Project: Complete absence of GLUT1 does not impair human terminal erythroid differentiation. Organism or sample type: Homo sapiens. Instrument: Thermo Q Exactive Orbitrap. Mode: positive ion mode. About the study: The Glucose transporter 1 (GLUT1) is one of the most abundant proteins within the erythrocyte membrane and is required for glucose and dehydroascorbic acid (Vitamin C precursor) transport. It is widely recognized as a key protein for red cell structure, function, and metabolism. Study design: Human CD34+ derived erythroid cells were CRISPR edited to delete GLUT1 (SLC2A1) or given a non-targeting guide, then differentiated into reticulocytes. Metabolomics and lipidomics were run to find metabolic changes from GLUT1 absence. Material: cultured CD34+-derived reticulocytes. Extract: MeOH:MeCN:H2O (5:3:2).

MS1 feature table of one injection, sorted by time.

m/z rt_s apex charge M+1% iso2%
200.9747 40 3.6e4 - - -
300.8624 40 1.4e5 - - -
172.1331 40 8.8e4 - - -
316.8363 40 5.2e4 - - -
217.1044 40 4.0e4 - - -
174.8959 41 2.0e5 - - -
284.8885 41 9.5e4 - - -
294.8543 41 6.7e4 - - -
342.8471 41 4.2e4 - - -
236.1278 41 3.4e4 - - -
320.8652 41 4.4e4 - - -
160.9200 41 4.3e4 - - -
260.8701 41 4.1e4 - - -
374.7949 41 3.8e4 - - -
479.1982 41 3.8e4 - - -
176.8939 41 3.4e4 - - -
123.9409 41 2.9e4 - - -
129.0525 41 2.7e4 - - -
184.0579 41 2.2e4 - - -
416.7792 41 1.9e4 - - -
379.2117 42 1.5e5 1 15 -
124.9377 42 1.3e5 - - -
140.0106 42 1.3e5 - - -
173.0783 42 7.7e4 - - -
336.8388 42 5.2e4 - - -
420.8211 42 3.1e4 - - -
278.8806 42 2.2e5 - - -
190.1436 42 3.4e4 - - -
244.8962 42 4.3e4 - - -
131.0104 42 2.6e4 - - -
404.8474 42 2.6e4 - - -
398.8394 43 7.4e4 - - -
124.0395 43 3.0e4 - - -
280.8786 43 2.1e4 - - -
113.0713 43 2.1e5 - - -
382.8653 43 6.6e4 - - -
414.8136 43 2.4e4 - - -
586.1687 43 2.3e4 - - -
268.8206 43 1.9e4 - - -
317.1962 44 5.4e4 - - -
145.0971 44 3.3e4 - - -
98.0606 44 2.7e4 - - -
372.9305 44 1.9e4 - - -
94.0125 44 1.4e4 - - -
185.1536 44 1.4e4 - - -
240.9248 44 4.4e4 - - -
212.0430 44 7.1e4 - - -
127.9795 44 3.2e4 - - -
127.0868 44 2.2e4 - - -
168.9825 44 1.9e4 - - -
194.9876 44 1.8e4 - - -
224.9635 44 1.7e4 - - -
628.1940 44 1.5e4 - - -
87.0924 45 3.0e4 - - -
228.8988 45 2.3e4 - - -
115.0870 45 2.2e4 - - -
88.0764 45 1.2e5 - - -
284.1636 45 1.1e5 - - -
76.0765 45 8.6e4 - - -
117.1026 45 7.4e4 - - -
229.9066 45 6.4e4 - - -
273.0907 45 5.4e4 - - -
104.0711 45 4.6e4 - - -
372.1007 45 3.7e4 - - -
272.8622 45 3.4e4 - - -
224.9482 45 3.1e4 - - -
234.9564 45 2.6e4 - - -
141.0025 45 2.3e4 - - -
89.0716 45 2.3e4 - - -
115.9578 45 2.1e4 - - -
206.9533 45 1.8e4 - - -
162.9481 45 1.8e4 - - -
319.1935 45 1.7e4 - - -
182.0290 46 9.6e4 - - -
159.0131 46 6.0e4 - - -
142.1107 46 5.1e4 - - -
72.0453 46 3.7e4 - - -
291.9067 46 3.2e4 - - -
355.0696 46 2.9e4 - - -
177.9576 46 2.6e4 - - -
110.0717 46 2.3e4 - - -
250.8800 46 2.3e4 - - -
185.9795 46 1.9e4 - - -
188.8800 46 3.0e4 - - -
99.0141 46 2.6e4 - - -
76.0226 47 2.6e4 - - -
231.9035 47 2.3e4 - - -
206.8906 47 2.0e4 - - -
179.9905 47 1.7e4 - - -
193.9300 47 2.4e5 - - -
371.1009 47 1.2e5 - - -
233.0588 47 9.9e4 - - -
155.0815 47 7.5e4 - - -
174.9534 47 6.2e4 - - -
356.0762 47 4.5e4 - - -
362.0102 47 4.3e4 - - -
136.9312 47 3.7e4 - - -
392.2873 47 3.3e4 - - -
154.9417 47 2.7e4 - - -
459.9869 47 2.6e4 - - -
340.0805 47 2.6e4 - - -
397.9873 47 2.6e4 - - -
146.0811 47 2.5e4 - - -
87.0560 47 2.3e4 - - -
275.0954 47 2.1e4 - - -
460.1835 47 2.1e4 - - -
519.1386 47 2.0e4 - - -
170.9816 47 1.8e4 - - -
245.1605 47 1.8e4 - - -
383.9918 47 1.7e4 - - -
133.0318 47 1.6e4 - - -
97.0766 47 1.5e4 - - -
546.1895 48 1.1e5 1 20 -
635.1405 48 7.2e4 1 25 -
162.0219 48 4.6e4 - - -
332.0777 48 2.4e4 - - -
142.0322 48 1.8e4 - - -
350.0574 48 1.6e4 - - -
170.9610 48 1.4e4 - - -
200.1029 48 1.8e5 1 10 -
211.9405 48 4.3e4 - - -
412.1380 48 3.9e4 - - -
352.1170 48 3.4e4 - - -
195.9304 48 2.8e4 - - -
290.0802 48 2.8e4 - - -
174.9568 48 2.4e4 - - -
744.0822 48 2.4e4 - - -
251.0692 48 2.2e4 - - -
277.0319 48 1.6e4 - - -
191.9346 48 1.6e4 - - -
291.0639 48 1.6e4 - - -
657.1221 48 1.5e4 - - -
306.0930 48 1.7e5 - - -
133.9269 48 1.4e5 - - -
470.1436 48 1.1e5 1 18 -
149.9404 48 1.1e5 - - -
100.0399 48 8.3e4 - - -
234.0972 48 5.6e4 - - -
344.0492 48 3.8e4 - - -
219.0473 48 3.4e4 - - -
256.0809 48 3.4e4 - - -
142.9667 48 3.0e4 - - -
281.0507 48 2.8e4 - - -
238.0709 48 2.8e4 - - -
484.1164 48 2.3e4 - - -
154.9819 48 2.3e4 - - -
116.0168 48 2.0e4 - - -
275.5674 48 1.7e4 - - -
203.1835 48 1.7e4 - - -
227.2004 48 1.5e4 - - -
90.9039 48 1.4e4 - - -
297.0822 49 6.6e4 - - -
71.0613 49 4.2e4 - - -
308.5820 49 3.6e4 - - -
366.0966 49 2.3e4 - - -
169.9773 49 1.7e4 - - -
299.0612 49 1.4e4 - - -
144.9975 49 5.8e4 - - -
171.0263 49 4.6e4 - - -
133.9302 49 4.1e4 - - -
396.1432 49 3.6e4 - - -
224.0626 49 2.5e4 - - -
126.9872 49 2.3e4 - - -
276.1098 49 1.9e4 - - -
158.0923 49 1.5e4 - - -
85.0768 50 1.3e5 - - -
230.9901 50 1.2e5 - - -
328.0747 50 9.1e4 - - -
168.0135 50 8.4e4 - - -
320.0907 50 5.7e4 - - -
129.9346 50 3.2e4 - - -
114.0553 50 2.3e4 - - -
234.9330 50 1.7e4 - - -
298.0817 50 1.5e4 - - -
131.0340 50 2.9e4 - - -
90.0091 50 2.5e4 - - -
78.9996 50 1.8e4 - - -
263.0877 51 6.9e4 - - -
151.9374 51 4.2e4 - - -
125.0235 51 2.1e4 - - -
143.9505 51 1.8e4 - - -
169.1223 51 1.5e4 - - -
193.0343 51 1.6e5 - - -
291.9509 51 5.2e4 - - -
99.0142 51 4.7e4 - - -
157.1223 51 3.0e4 - - -
388.1086 51 2.4e4 - - -
148.9325 51 2.2e4 - - -
235.1189 51 1.8e4 - - -
175.0237 51 2.2e5 - - -
139.0026 51 1.7e5 - - -
223.0635 51 1.6e5 - - -
111.0081 51 1.1e5 - - -
157.0132 51 7.3e4 - - -
282.9301 51 4.7e4 - - -
313.0640 51 4.4e4 - - -
446.0837 51 3.1e4 - - -
410.1225 51 2.9e4 - - -
219.9664 51 2.8e4 - - -
281.9224 51 2.7e4 - - -
187.9402 51 1.9e4 - - -
158.1176 51 1.8e4 - - -
237.2211 51 1.8e4 - - -
101.5093 51 1.8e4 - - -
158.0448 51 1.7e4 - - -
215.9116 51 1.7e4 - - -
304.9120 51 1.3e4 - - -
152.0025 51 1.2e4 - - -
424.1017 52 2.3e5 - - -
344.0908 52 1.3e5 1 15 -
147.0288 52 1.3e5 - - -
291.0819 52 5.4e4 - - -
242.9824 52 4.6e4 - - -
344.9303 52 2.7e4 - - -
329.0380 52 1.7e4 - - -
289.9803 52 1.6e4 - - -
149.9611 52 1.6e4 - - -
284.9271 52 1.3e4 - - -
68.9980 52 2.3e4 - - -
89.0716 52 1.2e4 - - -
140.9661 53 1.2e4 - - -
301.1411 53 1.1e4 - - -
287.9798 53 7.1e4 - - -
130.9820 53 6.3e4 - - -
372.5447 53 6.3e4 - - -
425.1053 53 3.9e4 - - -
288.1187 53 3.4e4 - - -
112.9717 53 2.1e4 - - -
349.1176 53 2.1e4 - - -
73.0293 53 1.9e4 - - -
227.1640 53 1.8e4 - - -
113.1158 53 1.7e4 - - -
78.9980 53 1.5e4 - - -
157.0861 53 1.3e4 - - -
257.2474 53 1.2e4 - - -
153.9978 54 1.0e5 - - -
136.0757 54 6.2e4 - - -
140.0818 54 2.0e5 - - -
101.0966 54 1.7e5 - - -
99.0558 54 9.1e4 - - -
131.0816 54 3.6e4 - - -
238.9275 54 2.1e4 - - -
87.5063 54 1.6e4 - - -
118.0502 54 1.4e4 - - -
399.3465 54 1.3e4 - - -
184.1445 54 1.2e4 - - -
197.0597 54 1.0e4 - - -
165.0547 55 5.1e4 - - -
75.0561 55 4.9e4 - - -
72.0691 55 2.5e4 - - -
117.0662 55 2.1e4 - - -
126.1028 55 1.8e4 - - -
437.1333 55 1.4e4 - - -
147.0441 55 1.4e4 - - -
149.0598 55 1.1e4 - - -
182.0812 55 1.2e5 1 10 -
275.1063 55 7.7e4 - - -
84.0564 55 4.2e4 - - -
210.9327 55 2.5e4 - - -
401.0608 55 2.3e4 - - -
85.0404 55 1.9e4 - - -
268.1039 55 1.3e4 - - -
758.2210 55 1.3e4 - - -
100.0637 56 3.6e4 - - -
93.0705 56 1.6e4 - - -
213.1233 57 2.3e4 - - -
103.0759 57 2.1e4 - - -
373.0464 57 1.7e4 - - -
161.0962 57 1.1e4 - - -
159.1380 58 3.2e4 - - -
200.2008 58 1.5e4 - - -
122.0604 58 1.3e4 - - -
84.0815 58 1.5e5 1 8 -
391.2839 58 1.2e5 - - -
305.0695 58 1.0e5 1 17 -
83.0863 58 9.7e4 - - -
366.0405 58 8.3e4 - - -
99.0142 58 5.8e4 - - -
582.1573 58 4.7e4 - - -
277.0737 58 2.9e4 - - -
90.0090 58 2.4e4 - - -
145.1043 58 2.2e4 - - -
150.0267 58 1.9e4 - - -
420.9933 58 1.8e4 - - -
137.1325 58 1.4e4 - - -
109.0765 58 1.3e4 - - -
143.0815 58 1.1e4 - - -
163.9650 58 1.1e4 - - -
258.0607 59 1.5e5 - - -
240.0500 59 5.3e4 - - -
88.0845 59 5.1e4 - - -
388.1147 59 2.9e4 - - -
666.1315 59 2.7e4 - - -
374.9881 59 2.6e4 - - -
176.0343 59 2.5e4 - - -
222.0396 59 2.2e4 - - -
377.9961 59 2.1e4 - - -
101.0239 59 2.0e4 - - -
687.1100 59 1.7e4 - - -
174.0397 59 1.2e4 - - -
91.0065 59 1.1e4 - - -
87.5059 59 1.7e4 - - -
150.0445 59 1.0e4 - - -
166.0500 59 2.9e4 - - -
436.3419 59 1.7e4 - - -
72.0287 59 1.2e4 - - -
197.0597 59 1.0e4 - - -
194.0448 60 1.5e5 1 11 -
212.0553 60 9.6e4 - - -
97.9693 60 7.4e4 - - -
197.5069 60 6.2e4 - - -
411.9725 60 5.2e4 - - -
188.5016 60 2.8e4 - - -
240.1226 60 2.8e4 - - -
138.0186 60 2.5e4 - - -
392.0399 60 2.3e4 - - -
660.1725 60 2.3e4 - - -
413.9692 60 1.7e4 - - -
181.5320 60 1.7e4 - - -
180.5155 60 1.7e4 - - -
87.1005 60 1.4e4 - - -
433.9547 60 1.3e4 - - -
665.1280 60 8.7e4 - - -
375.9959 60 7.8e4 1 14 -
209.0150 60 4.9e4 - - -
473.9730 60 2.3e4 - - -
268.0450 60 2.0e4 - - -
410.9648 60 1.9e4 - - -
388.0222 60 1.8e4 - - -
259.0639 60 1.8e4 - - -
397.9778 60 1.4e4 - - -
152.0341 60 1.3e4 - - -
131.1068 60 1.1e4 - - -
189.5207 61 3.9e4 - - -
697.0648 61 1.7e4 - - -
237.0867 61 1.2e4 - - -
67.0551 61 1.1e4 - - -
294.1543 61 3.7e4 - - -
135.1169 61 1.8e4 - - -
156.0291 61 1.7e4 - - -
87.5060 61 1.7e4 - - -
260.1967 61 1.6e4 - - -
96.0450 61 1.3e4 - - -
742.1949 61 1.0e4 - - -
188.1155 62 5.1e4 - - -
201.0286 62 1.5e4 - - -
416.9991 63 1.5e4 - - -
102.0999 63 1.5e4 - - -
200.0097 63 1.3e4 - - -
71.0864 63 1.2e4 - - -
85.0849 63 1.2e4 - - -
183.1017 63 1.1e4 - - -
70.0135 63 2.0e5 - - -
233.1130 63 2.2e4 - - -
279.6206 63 2.0e4 - - -
424.1379 63 2.0e4 - - -
113.0965 63 1.8e4 - - -
595.1357 63 1.5e4 - - -
77.0019 63 1.3e4 - - -
759.2218 63 1.2e4 - - -
194.1175 64 7.5e4 - - -
99.0141 64 6.1e4 - - -
225.0602 64 1.8e4 - - -
210.1124 64 1.5e4 - - -
109.0228 64 1.3e4 - - -
157.0863 64 1.2e4 - - -
204.1231 64 1.1e4 - - -
87.5060 64 2.1e4 - - -
93.6025 64 1.3e4 - - -
426.9911 64 1.1e4 - - -
280.1623 64 1.1e4 - - -
351.0407 64 8.4e4 1 12 -
155.9743 64 7.9e4 - - -
218.1386 64 7.4e4 - - -
172.1331 64 4.7e4 - - -
142.9620 64 4.4e4 - - -
609.0917 64 2.7e4 - - -
90.0090 64 2.7e4 - - -
100.9325 64 2.5e4 - - -
93.0373 64 1.8e4 - - -
172.0968 64 1.8e4 - - -
135.0680 64 1.4e4 - - -
149.9528 64 1.3e4 - - -
537.1659 64 1.1e4 - - -
152.0473 64 1.0e4 - - -
116.0530 65 9.1e4 - - -
75.0269 65 5.2e4 - - -
186.0760 65 2.5e4 - - -
206.0667 65 9.9e3 - - -
279.1589 65 5.7e4 - - -
203.0814 65 3.6e4 - - -
232.9800 65 2.5e4 - - -
175.0865 65 1.6e4 - - -
194.9405 65 1.5e4 - - -
186.1852 65 1.5e4 - - -
217.9562 65 1.4e4 - - -
221.0919 66 4.8e4 - - -
254.1610 66 3.7e4 - - -
192.0514 66 2.0e4 - - -
162.0583 66 1.6e4 - - -
